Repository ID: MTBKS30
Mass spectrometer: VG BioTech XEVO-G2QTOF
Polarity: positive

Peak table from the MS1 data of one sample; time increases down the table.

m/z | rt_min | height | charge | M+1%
690.215 | 4.54 | 1.3e2 | - | -
169.978 | 4.56 | 3.3e2 | - | -
207.135 | 4.56 | 2.9e2 | - | -
757.186 | 4.56 | 2.6e2 | - | -
650.207 | 4.57 | 3.1e2 | - | -
471.150 | 4.57 | 2.4e2 | - | -
225.148 | 4.57 | 1.7e2 | - | -
253.146 | 4.58 | 2.8e2 | - | -
211.133 | 4.58 | 2.0e2 | - | -
130.963 | 4.58 | 2.0e2 | - | -
287.060 | 4.58 | 1.8e2 | - | -
579.203 | 4.58 | 1.6e2 | - | -
195.137 | 4.59 | 1.4e2 | - | -
183.138 | 4.60 | 1.2e2 | - | -
689.240 | 4.61 | 3.7e2 | - | -
745.219 | 4.61 | 2.2e2 | - | -
579.182 | 4.61 | 2.0e2 | - | -
236.137 | 4.61 | 1.6e2 | - | -
251.159 | 4.61 | 1.3e2 | - | -
102.011 | 4.62 | 1.2e2 | - | -
629.158 | 4.62 | 1.3e2 | - | -
163.039 | 4.65 | 3.5e2 | - | -
565.214 | 4.65 | 2.4e2 | - | -
625.154 | 4.65 | 2.4e2 | - | -
836.290 | 4.65 | 2.3e2 | - | -
251.128 | 4.65 | 2.0e2 | - | -
527.188 | 4.65 | 1.8e2 | - | -
448.227 | 4.65 | 1.6e2 | - | -
205.123 | 4.65 | 1.4e2 | - | -
629.140 | 4.65 | 1.3e2 | - | -
588.264 | 4.65 | 1.3e2 | - | -
127.038 | 4.65 | 1.2e2 | - | -
148.059 | 4.65 | 1.2e2 | - | -
215.108 | 4.66 | 1.2e2 | - | -
110.021 | 4.67 | 2.6e2 | - | -
147.931 | 4.67 | 1.3e2 | - | -
634.234 | 4.68 | 4.5e2 | - | -
777.269 | 4.68 | 2.2e2 | - | -
631.216 | 4.68 | 1.7e2 | - | -
125.096 | 4.68 | 1.7e2 | - | -
128.953 | 4.68 | 1.6e2 | - | -
130.009 | 4.69 | 2.4e2 | - | -
99.080 | 4.69 | 2.4e2 | - | -
182.985 | 4.69 | 1.8e2 | - | -
383.204 | 4.69 | 1.5e2 | - | -
141.959 | 4.69 | 1.4e2 | - | -
662.259 | 4.69 | 1.3e2 | - | -
171.101 | 4.69 | 1.5e2 | - | -
539.333 | 4.70 | 1.6e2 | - | -
413.176 | 4.70 | 1.4e2 | - | -
515.294 | 4.70 | 1.3e2 | - | -
141.090 | 4.70 | 1.2e2 | - | -
514.279 | 4.71 | 4.1e2 | - | -
173.155 | 4.71 | 3.5e2 | - | -
606.288 | 4.71 | 3.0e2 | - | -
463.118 | 4.71 | 2.5e2 | - | -
129.128 | 4.71 | 1.4e2 | - | -
539.343 | 4.72 | 3.5e2 | - | -
528.205 | 4.72 | 1.8e2 | - | -
223.985 | 4.72 | 1.6e2 | - | -
835.320 | 4.72 | 1.3e2 | - | -
325.119 | 4.72 | 1.3e2 | - | -
620.254 | 4.72 | 4.1e2 | - | -
636.252 | 4.72 | 3.0e2 | - | -
664.199 | 4.73 | 1.8e2 | - | -
625.161 | 4.73 | 3.5e2 | - | -
186.957 | 4.73 | 2.4e2 | - | -
199.989 | 4.73 | 1.9e2 | - | -
664.212 | 4.73 | 1.8e2 | - | -
766.296 | 4.73 | 1.6e2 | - | -
563.202 | 4.73 | 1.4e2 | - | -
205.160 | 4.73 | 1.3e2 | - | -
121.100 | 4.73 | 1.2e2 | - | -
427.237 | 4.74 | 2.5e2 | - | -
197.118 | 4.74 | 2.1e2 | - | -
690.226 | 4.74 | 1.2e2 | - | -
620.242 | 4.74 | 2.5e2 | - | -
209.154 | 4.75 | 4.5e2 | 1 | 16
801.227 | 4.75 | 2.6e2 | - | -
765.302 | 4.75 | 1.5e2 | - | -
634.231 | 4.75 | 3.8e2 | - | -
458.205 | 4.75 | 2.0e2 | - | -
495.161 | 4.75 | 1.9e2 | - | -
509.175 | 4.75 | 1.8e2 | - | -
692.242 | 4.75 | 1.7e2 | - | -
190.958 | 4.76 | 1.6e2 | - | -
835.296 | 4.76 | 1.5e2 | - | -
237.149 | 4.77 | 3.7e2 | - | -
583.219 | 4.77 | 2.4e2 | - | -
130.007 | 4.77 | 2.2e2 | - | -
193.160 | 4.78 | 1.6e2 | - | -
147.928 | 4.78 | 1.3e2 | - | -
820.309 | 4.80 | 2.7e2 | - | -
128.950 | 4.80 | 2.6e2 | - | -
433.113 | 4.80 | 2.4e2 | - | -
153.127 | 4.80 | 2.0e2 | - | -
171.994 | 4.82 | 1.6e2 | - | -
169.976 | 4.83 | 2.7e2 | - | -
193.120 | 4.83 | 1.8e2 | - | -
90.505 | 4.83 | 1.4e2 | - | -
565.221 | 4.85 | 3.1e2 | - | -
810.319 | 4.85 | 2.5e2 | - | -
211.132 | 4.85 | 2.0e2 | - | -
691.210 | 4.85 | 1.9e2 | - | -
543.769 | 4.86 | 2.1e2 | - | -
811.341 | 4.86 | 1.6e2 | - | -
837.325 | 4.86 | 1.2e2 | - | -
125.095 | 4.87 | 2.0e2 | - | -
631.198 | 4.87 | 1.6e2 | - | -
213.146 | 4.88 | 2.3e2 | - | -
553.251 | 4.89 | 3.1e2 | - | -
577.309 | 4.89 | 2.5e2 | - | -
521.332 | 4.89 | 2.4e2 | - | -
539.344 | 4.89 | 2.0e2 | - | -
630.204 | 4.90 | 4.5e2 | - | -
655.166 | 4.90 | 4.3e2 | - | -
505.203 | 4.90 | 3.9e2 | - | -
780.257 | 4.90 | 3.3e2 | - | -
969.398 | 4.90 | 2.6e2 | - | -
225.150 | 4.90 | 1.7e2 | - | -
511.191 | 4.90 | 1.6e2 | - | -
339.251 | 4.93 | 4.2e2 | - | -
527.193 | 4.93 | 3.9e2 | - | -
458.215 | 4.93 | 2.6e2 | - | -
169.973 | 4.93 | 2.1e2 | - | -
169.124 | 4.93 | 1.5e2 | - | -
209.157 | 4.94 | 3.8e2 | - | -
421.185 | 4.94 | 3.1e2 | - | -
357.263 | 4.94 | 3.1e2 | - | -
495.161 | 4.94 | 2.9e2 | - | -
484.274 | 4.94 | 2.8e2 | - | -
498.252 | 4.94 | 2.7e2 | - | -
137.095 | 4.94 | 2.4e2 | - | -
575.284 | 4.94 | 2.2e2 | - | -
619.241 | 4.94 | 2.1e2 | - | -
549.126 | 4.94 | 1.9e2 | - | -
133.100 | 4.95 | 3.2e2 | - | -
839.334 | 4.95 | 1.8e2 | - | -
109.099 | 4.95 | 1.3e2 | - | -
631.280 | 4.96 | 1.8e2 | - | -
618.234 | 4.96 | 1.6e2 | - | -
421.196 | 4.96 | 1.5e2 | - | -
139.111 | 4.96 | 1.4e2 | - | -
582.211 | 4.96 | 1.3e2 | - | -
509.193 | 4.96 | 1.3e2 | - | -
211.168 | 4.97 | 3.0e2 | - | -
837.286 | 4.97 | 2.5e2 | - | -
309.279 | 4.97 | 2.2e2 | - | -
154.987 | 4.97 | 1.5e2 | - | -
519.193 | 4.97 | 2.3e2 | - | -
525.368 | 4.97 | 1.5e2 | - | -
345.295 | 4.98 | 3.4e2 | - | -
630.274 | 4.98 | 3.2e2 | - | -
188.960 | 4.98 | 1.4e2 | - | -
155.106 | 4.98 | 1.3e2 | - | -
154.991 | 4.98 | 1.2e2 | - | -
622.260 | 4.99 | 3.0e2 | 1 | 38
459.224 | 4.99 | 2.2e2 | - | -
678.254 | 4.99 | 1.9e2 | - | -
182.964 | 4.99 | 1.5e2 | - | -
777.271 | 4.99 | 3.0e2 | - | -
507.364 | 4.99 | 1.9e2 | - | -
648.290 | 4.99 | 1.8e2 | - | -
143.039 | 5.00 | 1.5e2 | - | -
199.985 | 5.00 | 1.3e2 | - | -
128.949 | 5.00 | 2.5e2 | - | -
345.300 | 5.00 | 1.9e2 | - | -
130.011 | 5.00 | 1.7e2 | - | -
197.118 | 5.01 | 1.9e2 | - | -
630.267 | 5.01 | 1.9e2 | - | -
153.124 | 5.01 | 1.8e2 | - | -
186.955 | 5.01 | 2.0e2 | - | -
627.169 | 5.01 | 1.7e2 | - | -
163.036 | 5.01 | 2.5e2 | - | -
186.958 | 5.02 | 2.7e2 | - | -
195.138 | 5.02 | 2.2e2 | - | -
111.519 | 5.02 | 1.3e2 | - | -
181.122 | 5.02 | 2.1e2 | - | -
128.946 | 5.02 | 2.1e2 | - | -
307.260 | 5.02 | 1.9e2 | - | -
186.963 | 5.02 | 1.4e2 | - | -
509.183 | 5.03 | 4.1e2 | - | -
130.966 | 5.03 | 3.6e2 | - | -
586.241 | 5.03 | 2.1e2 | - | -
171.993 | 5.03 | 1.9e2 | - | -
662.262 | 5.03 | 1.7e2 | - | -
199.987 | 5.03 | 1.5e2 | - | -
325.274 | 5.03 | 1.3e2 | - | -
112.018 | 5.03 | 3.9e2 | - | -
191.144 | 5.03 | 3.5e2 | - | -
163.039 | 5.03 | 3.4e2 | - | -
662.240 | 5.03 | 2.0e2 | - | -
527.204 | 5.03 | 1.8e2 | - | -
533.187 | 5.03 | 1.7e2 | - | -
154.992 | 5.03 | 1.4e2 | - | -
628.190 | 5.03 | 1.2e2 | - | -
609.164 | 5.03 | 2.8e2 | - | -
130.005 | 5.03 | 2.1e2 | - | -
263.106 | 5.03 | 1.4e2 | - | -
235.168 | 5.03 | 1.4e2 | - | -
